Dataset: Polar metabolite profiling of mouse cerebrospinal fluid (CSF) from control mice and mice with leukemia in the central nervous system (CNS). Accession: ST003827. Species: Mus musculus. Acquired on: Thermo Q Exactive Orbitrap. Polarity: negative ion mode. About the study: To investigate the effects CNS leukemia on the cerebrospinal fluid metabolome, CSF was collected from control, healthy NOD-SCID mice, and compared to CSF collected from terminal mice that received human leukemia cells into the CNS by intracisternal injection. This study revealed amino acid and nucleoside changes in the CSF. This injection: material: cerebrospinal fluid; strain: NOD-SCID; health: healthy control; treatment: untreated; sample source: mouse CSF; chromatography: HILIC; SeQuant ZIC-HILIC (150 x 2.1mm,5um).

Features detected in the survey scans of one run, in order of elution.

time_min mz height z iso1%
3.75 289.954 3.4e6 1 17
3.75 430.928 2.6e6 - -
3.75 136.004 2.6e6 - -
3.75 127.004 2.2e6 - -
3.75 395.996 1.3e6 - -
3.75 109.041 1.2e6 - -
3.75 167.989 9.8e5 - -
3.75 229.035 8.5e5 - -
3.75 368.974 5.9e5 - -
3.78 267.032 2.1e6 - -
3.78 83.014 1.7e6 - -
3.78 322.989 6.5e5 - -
3.80 291.957 3.2e6 - -
3.81 87.009 2.9e6 - -
3.81 395.172 1.9e6 - -
3.81 184.062 9.5e5 - -
3.81 138.002 8.3e5 - -
3.81 572.960 4.8e5 - -
3.83 212.965 3.9e6 - -
3.83 123.009 2.2e6 - -
3.83 229.954 1.6e6 - -
3.83 383.952 1.6e6 - -
3.83 229.993 1.0e6 - -
3.83 532.978 8.0e5 - -
3.83 91.700 6.3e5 - -
3.85 619.959 1.0e6 - -
3.86 131.024 1.3e6 - -
3.86 87.995 9.7e5 - -
3.86 396.934 9.2e5 - -
3.86 291.949 7.6e5 - -
3.89 142.963 2.7e6 - -
3.89 395.180 2.2e6 - -
3.89 426.968 2.1e6 - -
3.89 261.959 1.5e6 - -
3.89 529.964 1.2e6 - -
3.89 105.022 1.1e6 - -
3.89 151.051 9.5e5 - -
3.89 620.954 8.5e5 - -
3.91 128.964 1.5e6 - -
3.91 214.987 1.1e6 - -
